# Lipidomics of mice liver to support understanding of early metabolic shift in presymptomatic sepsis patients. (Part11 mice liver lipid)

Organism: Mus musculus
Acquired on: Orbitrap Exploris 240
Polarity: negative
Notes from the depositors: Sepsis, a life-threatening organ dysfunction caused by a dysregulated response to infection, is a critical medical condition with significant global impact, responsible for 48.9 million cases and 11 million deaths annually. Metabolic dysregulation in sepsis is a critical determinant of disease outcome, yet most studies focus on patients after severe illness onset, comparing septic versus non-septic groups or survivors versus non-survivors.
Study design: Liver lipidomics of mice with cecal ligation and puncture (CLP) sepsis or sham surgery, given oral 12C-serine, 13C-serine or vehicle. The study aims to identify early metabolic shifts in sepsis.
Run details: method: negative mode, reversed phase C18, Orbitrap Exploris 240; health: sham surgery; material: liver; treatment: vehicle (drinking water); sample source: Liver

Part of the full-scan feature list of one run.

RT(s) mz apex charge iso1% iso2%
448 859.184 8.2e5 1 76 90
448 918.480 8.0e5 1 54 -
448 861.548 7.5e5 1 54 -
448 982.534 6.9e5 - - -
448 862.183 6.6e5 - - -
448 853.134 3.8e5 1 69 78
448 918.207 3.7e5 - - -
448 858.187 2.0e5 3 106 -
449 856.510 1.2e6 1 66 17
449 892.174 5.3e5 - - -
449 812.536 5.3e5 - - -
449 864.576 4.7e5 - - -
449 203.087 1.1e6 - - -
449 567.088 4.5e5 - - -
449 674.097 2.7e5 - - -
449 227.494 2.3e5 - - -
450 653.087 1.3e6 - - -
450 654.087 1.0e6 - - -
450 894.160 7.6e5 - - -
450 580.495 4.8e5 - - -
450 863.182 3.6e5 - - -
450 856.132 2.9e5 - - -
450 744.227 1.2e6 - - -
450 671.100 1.1e6 - - -
450 744.209 8.8e5 - - -
450 931.149 6.1e5 1 90 -
450 746.225 4.0e5 - - -
450 773.111 3.2e5 1 74 -
451 744.052 1.2e6 - - -
451 672.101 7.9e5 1 67 -
451 893.155 7.9e5 - - -
451 203.074 7.6e5 - - -
451 895.157 7.3e5 - - -
451 521.084 3.4e5 - - -
451 568.089 3.3e5 - - -
451 227.496 2.3e5 - - -
452 744.069 9.7e5 - - -
452 953.122 5.2e5 1 96 73
452 865.164 3.5e5 - - -
452 916.540 3.2e5 - - -
452 655.067 9.1e5 - - -
452 657.066 6.0e5 - - -
452 201.071 4.1e5 - - -
452 864.167 3.7e5 - - -
453 879.211 3.4e5 - - -
454 685.151 1.2e6 1 61 59
454 200.643 2.0e5 - - -
454 683.172 1.5e5 - - -
454 878.123 7.1e5 1 75 54
454 967.174 6.2e5 1 85 67
454 744.561 2.8e5 - - -
454 917.543 2.5e5 - - -
454 836.543 1.9e5 - - -
455 742.539 4.0e5 - - -
455 688.150 2.9e5 - - -
456 758.191 1.4e6 - - -
456 759.190 1.2e6 1 40 -
456 373.045 3.5e5 - - -
456 936.538 3.0e5 - - -
456 419.051 1.8e5 - - -
456 641.106 1.3e6 1 51 36
456 792.532 1.3e6 1 64 43
456 877.122 9.0e5 - - -
456 889.252 2.5e5 1 67 -
456 858.117 1.6e5 - - -
457 445.085 1.2e6 1 33 25
457 855.525 3.8e5 - - -
457 879.594 2.4e5 - - -
457 938.475 1.7e5 - - -
457 993.486 1.6e5 - - -
458 639.127 2.6e5 - - -
458 828.196 2.2e5 - - -
458 886.523 4.3e5 1 62 -
458 637.148 2.3e5 - - -
458 761.189 2.2e5 - - -
458 508.049 2.0e5 - - -
458 1016.484 1.9e5 - - -
458 491.090 1.5e5 - - -
459 829.194 8.8e5 1 69 63
459 1000.505 8.7e5 1 61 21
459 854.522 7.6e5 - - -
459 607.328 3.0e5 - - -
459 494.245 2.6e5 - - -
459 948.492 2.1e5 - - -
459 954.511 1.9e5 - - -
459 950.493 1.9e5 - - -
459 918.541 1.9e5 - - -
459 1006.522 1.9e5 - - -
459 850.559 1.8e5 - - -
459 859.116 1.7e5 1 51 -
460 871.184 1.4e6 1 81 -
460 938.534 8.6e5 1 45 -
460 819.550 4.8e5 - - -
460 860.519 4.3e5 1 38 41
460 922.498 2.6e5 1 57 62
460 857.116 2.3e5 - - -
460 990.483 1.8e5 1 55 38
460 1062.476 2.8e5 1 50 -
460 1130.462 1.9e5 1 75 -
460 984.527 1.8e5 - - -
